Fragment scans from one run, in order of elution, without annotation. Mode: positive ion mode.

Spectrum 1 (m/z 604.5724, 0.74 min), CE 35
64.0122	659
64.9667	783
68.0724	767
107.1220	768
170.0429	724
214.0067	999
295.2886	718
298.6954	924
383.0999	760
385.2172	666
390.9565	752
421.3202	733
538.1277	758

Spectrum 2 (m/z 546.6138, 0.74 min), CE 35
75.0359	880
164.9308	859
180.2238	766
214.0065	999
271.0585	744
517.7715	822

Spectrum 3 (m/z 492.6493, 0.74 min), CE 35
104.8617	528
114.0759	532
122.9557	545
164.9302	803
171.8067	485
214.0066	999
239.0604	512
271.9662	875
311.1866	571
346.0287	858
450.4082	550
452.5546	533
481.9068	533

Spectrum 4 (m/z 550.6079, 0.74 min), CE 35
55.9243	255
112.0508	999
116.9936	265
214.0067	375
226.1374	246
292.7657	286
299.7559	257
350.0175	255
351.1949	248
408.3709	247

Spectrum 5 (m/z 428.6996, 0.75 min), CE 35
53.9675	622
73.0258	585
73.0472	698
137.9776	626
206.9415	999
359.0295	782
416.1928	609

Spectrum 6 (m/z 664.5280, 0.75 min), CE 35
56.8948	891
62.9213	851
99.9956	826
115.9785	859
151.1071	986
320.7337	999
432.8123	895
472.9264	987

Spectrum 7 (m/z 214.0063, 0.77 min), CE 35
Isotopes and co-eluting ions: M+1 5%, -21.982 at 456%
55.0546	194
57.0702	249
95.0493	212
141.0006	216
214.0078	999

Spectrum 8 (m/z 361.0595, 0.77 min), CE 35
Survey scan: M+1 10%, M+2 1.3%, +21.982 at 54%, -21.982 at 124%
214.0070	999

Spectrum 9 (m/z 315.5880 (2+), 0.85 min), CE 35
70.0656	31
72.0812	357
84.0812	86
97.0289	44
136.0625	999
137.0657	45
150.0919	89
168.1026	52
248.0692	41
266.0799	191
283.1065	67
348.0717	124

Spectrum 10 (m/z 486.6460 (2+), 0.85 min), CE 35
72.0812	355
84.0812	58
85.0288	81
97.0289	62
127.0396	65
136.0623	999
137.0657	30
145.0501	63
150.0919	81
168.1023	46
232.0835	31
248.0686	50
266.0798	366
283.1064	654
284.1096	44
315.5887	55
348.0716	699
349.0742	57

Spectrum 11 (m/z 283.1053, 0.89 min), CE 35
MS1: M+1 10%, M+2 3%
55.0545	430
57.0701	354
58.8954	344
69.0701	674
72.0810	999
77.0027	403
81.0702	415
95.0859	457
107.0858	481
107.9870	405
108.8584	406
122.1513	355
279.0188	383

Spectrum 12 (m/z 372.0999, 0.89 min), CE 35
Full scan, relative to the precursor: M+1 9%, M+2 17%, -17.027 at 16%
61.0106	48
73.0472	999
74.0468	165
74.0505	113
75.0263	41
91.0578	828
92.0572	142
92.0610	76
167.0560	32
268.9791	134
269.9793	180
285.0110	333
286.0107	590
299.0621	32
300.0634	80
355.0716	103
356.0717	516

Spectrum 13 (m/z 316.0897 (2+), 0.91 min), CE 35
72.0812	346
84.0810	66
97.0287	47
136.0623	999
137.0655	48
150.0918	60
168.1022	50
173.5477	53
232.0843	30
266.0797	165
283.1060	58
348.0720	86

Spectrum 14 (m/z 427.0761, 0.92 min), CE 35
71.9675	137
136.0624	999
163.0429	136
200.9331	164
201.0078	170
261.0294	247
411.4990	146

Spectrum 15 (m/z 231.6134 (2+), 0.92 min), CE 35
50.5908	90
59.7567	97
69.2175	97
70.0655	160
71.0859	126
75.2827	102
82.0657	587
89.5733	114
124.0661	94
125.1298	112
128.0712	999
138.2167	100
173.0927	143
173.5479	397
184.1538	94
199.1084	221
204.9559	99
244.1304	122
262.1414	116
302.1357	166
383.0236	96
402.9420	95

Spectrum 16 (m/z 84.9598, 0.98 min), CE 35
55.3406	999
66.2883	942
83.3961	872

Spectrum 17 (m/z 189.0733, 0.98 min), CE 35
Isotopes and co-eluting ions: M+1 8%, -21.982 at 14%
61.0307	90
72.0811	148
87.0777	107
90.9680	104
157.8577	106
189.0741	999

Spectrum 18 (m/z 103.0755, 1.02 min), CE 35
56.9650	625
69.9187	210
84.9601	324
86.0967	999

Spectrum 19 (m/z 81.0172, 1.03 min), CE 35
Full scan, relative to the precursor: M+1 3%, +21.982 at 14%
63.0068	195
63.9981	79
64.0147	67
64.9861	49
64.9975	48
65.0014	81
65.9939	999
79.0545	36
81.0175	808

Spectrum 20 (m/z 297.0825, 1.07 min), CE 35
73.0450	123
73.0472	586
79.0214	349
81.0173	148
91.0578	242
96.0117	122
206.7549	113
225.0439	202
240.2091	116
267.0000	735
281.0522	581
283.0310	999
292.7991	130

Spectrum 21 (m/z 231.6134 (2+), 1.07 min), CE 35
55.0545	59
70.0654	58
79.0217	321
82.0656	480
84.0447	78
84.0811	64
90.0553	59
128.0712	999
129.0744	46
130.0504	41
153.1025	60
173.0927	208
173.5341	41
193.0983	51
199.1085	223
227.1036	35
239.1038	41
244.1302	109
262.1407	266
302.1358	134

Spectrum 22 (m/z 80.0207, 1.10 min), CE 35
61.0111	200
62.0189	64
62.9903	40
63.9983	999
65.0015	33

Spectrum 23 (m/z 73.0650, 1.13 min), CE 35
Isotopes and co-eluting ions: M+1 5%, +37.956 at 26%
55.0546	999
73.0651	280

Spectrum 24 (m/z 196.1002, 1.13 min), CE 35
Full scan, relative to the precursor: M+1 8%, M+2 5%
55.0546	38
72.0813	999
79.0217	31
118.0868	280

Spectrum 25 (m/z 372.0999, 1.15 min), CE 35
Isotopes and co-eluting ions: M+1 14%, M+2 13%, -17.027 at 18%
61.0108	53
73.0473	999
74.0469	180
74.0503	94
75.0263	42
91.0579	993
92.0571	139
92.0609	117
149.0453	50
167.0557	44
268.0003	66
268.9794	198
269.9793	217
285.0110	422
286.0109	772
299.0627	38
300.0633	93
340.0391	33
355.0712	118
356.0719	772

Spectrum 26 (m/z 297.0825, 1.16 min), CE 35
73.0472	916
79.0215	261
81.0173	169
91.0578	370
95.0857	126
98.9203	136
119.1305	156
159.9956	159
225.0436	486
227.0237	155
238.1550	136
248.2361	147
267.0004	999
281.0520	918
283.0317	981
283.8731	145

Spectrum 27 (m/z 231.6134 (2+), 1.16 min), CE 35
52.4074	109
54.5033	186
57.0702	147
70.4504	131
76.5911	134
79.0217	999
82.0654	392
98.7434	134
114.0918	288
115.8997	161
124.3297	128
128.0716	632
177.5386	143
178.7884	150
199.1079	202
243.0167	141
249.5039	136
262.1408	152
352.2567	139
382.8430	162
398.4609	146

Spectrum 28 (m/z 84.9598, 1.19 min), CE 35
57.6918	693
61.5773	914
63.3935	791
64.3777	718
64.3850	895
64.4405	917
64.6025	729
66.3996	812
67.0544	999
69.2610	704
77.3594	703
79.2938	764

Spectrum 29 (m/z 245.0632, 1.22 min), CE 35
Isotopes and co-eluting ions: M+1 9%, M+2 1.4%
68.9882	69
84.0812	58
112.0514	113
137.9178	61
202.9755	70
245.0641	999

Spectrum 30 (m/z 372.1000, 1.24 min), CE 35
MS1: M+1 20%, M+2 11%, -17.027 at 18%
61.0108	41
73.0472	999
74.0468	162
74.0506	99
75.0265	32
91.0578	956
92.0572	115
92.0610	96
149.0452	40
267.0002	31
268.0003	57
268.9796	134
269.9790	230
285.0108	415
286.0108	680
299.0627	41
300.0639	44
355.0714	97
356.0717	609

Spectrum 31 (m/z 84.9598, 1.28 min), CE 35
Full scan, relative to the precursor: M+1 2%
52.8863	850
56.7652	987
66.4025	999

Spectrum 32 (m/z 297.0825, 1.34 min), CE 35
73.0472	753
91.0577	528
170.1343	127
225.0437	243
229.0029	128
265.0208	145
267.0004	999
281.0529	826
283.0312	957

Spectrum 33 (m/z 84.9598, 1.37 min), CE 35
66.5948	979
67.7441	999
71.8705	932
83.2749	913

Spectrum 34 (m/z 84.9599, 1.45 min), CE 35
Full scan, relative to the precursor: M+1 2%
54.4652	822
54.4889	845
54.7853	842
56.9766	819
57.1291	999
58.1120	807
59.0626	829
59.1178	816
59.2257	704
60.5525	762
67.2771	827
70.3401	811
73.7653	850

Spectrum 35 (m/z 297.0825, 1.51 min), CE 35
60.0638	105
73.0472	704
91.0577	417
169.1614	125
179.8081	120
218.7929	109
223.0279	134
225.0433	297
265.0210	182
267.0005	999
273.0428	109
281.0519	937
283.0315	962

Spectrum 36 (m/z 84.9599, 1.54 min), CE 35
64.4642	966
67.3091	934
80.9345	999
82.3090	999

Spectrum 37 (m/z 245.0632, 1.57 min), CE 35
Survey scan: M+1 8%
57.0700	123
79.9628	83
245.0641	999

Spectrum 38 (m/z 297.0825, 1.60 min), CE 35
70.9035	106
73.0473	645
91.0576	365
167.8634	91
208.8417	90
225.0436	301
265.0201	151
267.0009	646
281.0523	863
283.0319	999

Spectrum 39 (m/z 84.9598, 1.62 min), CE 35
50.9311	726
50.9963	676
52.9671	706
53.0734	669
53.9541	734
56.0080	896
56.9651	999
59.9527	897
61.0904	787
61.9194	731
65.9399	830
66.9251	911
67.0545	909
68.0011	763
75.0519	767
78.0910	770

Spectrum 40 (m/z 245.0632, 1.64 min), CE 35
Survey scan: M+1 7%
50.0337	220
70.0654	429
84.0447	370
111.0336	214
112.0440	212
224.7817	207
245.0633	999

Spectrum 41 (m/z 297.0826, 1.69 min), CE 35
73.0472	730
91.0576	392
216.9680	100
225.0434	365
265.0212	162
267.0001	801
281.0524	857
283.0317	999

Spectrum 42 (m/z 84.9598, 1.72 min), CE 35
54.5659	999
61.2081	966
61.9151	939
63.9665	934

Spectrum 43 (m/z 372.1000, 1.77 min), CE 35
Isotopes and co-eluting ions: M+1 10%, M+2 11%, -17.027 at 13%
61.0106	34
73.0472	999
74.0468	161
74.0505	81
75.0263	41
91.0579	897
92.0571	118
92.0608	97
167.0556	34
267.0009	41
267.9998	44
268.9793	170
269.9800	196
284.0319	32
285.0108	450
286.0109	677
300.0627	72
304.0199	37
355.0709	88
356.0718	676

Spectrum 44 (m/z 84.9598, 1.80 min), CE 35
50.0194	999
50.8333	853
54.2784	787
54.5047	851
63.9658	835
81.1949	801

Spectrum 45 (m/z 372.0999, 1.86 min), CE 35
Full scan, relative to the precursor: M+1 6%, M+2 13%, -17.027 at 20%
61.0107	49
73.0472	999
74.0468	143
74.0506	115
91.0578	824
92.0573	137
92.0611	53
149.0455	34
268.0000	49
268.9792	157
269.9788	182
285.0107	378
286.0108	545
299.0627	40
300.0632	42
355.0711	85
356.0716	632

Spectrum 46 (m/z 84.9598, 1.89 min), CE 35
54.4797	725
56.5119	999
57.2423	807
78.8441	714

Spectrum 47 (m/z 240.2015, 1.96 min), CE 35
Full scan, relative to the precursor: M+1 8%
57.6875	433
67.5133	535
87.0530	450
101.7590	452
102.7831	461
139.1949	416
173.5347	999
174.8962	500

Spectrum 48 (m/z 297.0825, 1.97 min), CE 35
52.0365	66
73.0472	566
78.0789	81
78.9781	77
84.0809	126
91.0578	348
99.0746	69
204.1354	84
218.2531	73
219.9471	69
225.0435	143
265.0221	132
267.0000	722
281.0524	539
283.0316	999

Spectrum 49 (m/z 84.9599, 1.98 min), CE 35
52.8607	999
56.8031	863
60.3492	907
62.2598	955
63.7161	939
74.6418	973
83.1868	919

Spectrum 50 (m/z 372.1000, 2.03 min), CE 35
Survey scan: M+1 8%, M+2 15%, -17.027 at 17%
61.0105	52
73.0472	999
74.0468	136
74.0505	94
91.0578	857
92.0571	134
92.0609	110
149.0452	31
268.0001	40
268.9793	159
269.9792	194
282.0518	32
285.0107	406
286.0108	617
300.0623	51
355.0708	104
356.0717	658

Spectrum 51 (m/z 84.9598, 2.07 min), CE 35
54.9452	999

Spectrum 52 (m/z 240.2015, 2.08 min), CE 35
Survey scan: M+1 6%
55.1442	895
64.4703	999
105.1747	879
111.3243	857
112.5679	836
151.2888	885
167.1365	898
184.9131	914

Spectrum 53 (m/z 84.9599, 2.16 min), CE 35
52.0965	999
61.7096	828
67.0546	941

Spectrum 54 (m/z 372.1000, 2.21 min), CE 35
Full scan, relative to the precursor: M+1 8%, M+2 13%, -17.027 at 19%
61.0106	51
73.0472	999
74.0468	137
74.0505	88
91.0579	901
92.0572	122
92.0608	105
149.0452	41
167.0557	34
267.0000	43
268.0011	45
268.9794	124
269.9794	173
284.0312	33
285.0109	395
286.0110	584
300.0632	45
355.0708	98
356.0717	594

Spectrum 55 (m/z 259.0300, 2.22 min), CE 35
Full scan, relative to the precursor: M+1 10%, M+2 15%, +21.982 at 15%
101.0601	542
110.0355	573
113.0088	406
127.0618	367
128.0459	655
131.0195	760
177.0248	358
213.0251	372
233.1692	239
259.0309	999

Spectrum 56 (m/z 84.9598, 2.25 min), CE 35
51.1748	784
53.7393	740
56.9650	999
62.8783	839
73.4945	951
77.4092	744
77.8360	686
82.1779	904

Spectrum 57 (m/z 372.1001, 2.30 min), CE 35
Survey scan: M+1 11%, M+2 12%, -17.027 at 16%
61.0106	49
73.0473	919
74.0469	150
74.0506	98
75.0263	40
91.0579	999
92.0572	110
92.0607	107
268.0005	39
268.9790	152
269.9792	207
285.0108	408
286.0109	650
299.0633	38
300.0634	68
355.0709	108
356.0720	622

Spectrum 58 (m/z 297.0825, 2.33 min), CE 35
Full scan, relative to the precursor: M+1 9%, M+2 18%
54.0433	78
63.0009	81
73.0472	754
91.0576	368
202.1214	93
225.0437	380
229.0027	118
265.0216	149
267.0002	709
281.0520	751
283.0315	999

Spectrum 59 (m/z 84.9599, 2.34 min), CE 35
50.1655	999
52.8115	743
58.9909	856
79.7862	813

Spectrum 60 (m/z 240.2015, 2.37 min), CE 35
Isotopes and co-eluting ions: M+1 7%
65.9578	889
69.0173	971
169.9119	865
177.1862	935
232.7625	999

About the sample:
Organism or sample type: Vibrio cholerae
Mass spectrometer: Thermo Fusion Orbitrap
Material: bacterial cells
Method: rp pos
Strain: N16961 background
This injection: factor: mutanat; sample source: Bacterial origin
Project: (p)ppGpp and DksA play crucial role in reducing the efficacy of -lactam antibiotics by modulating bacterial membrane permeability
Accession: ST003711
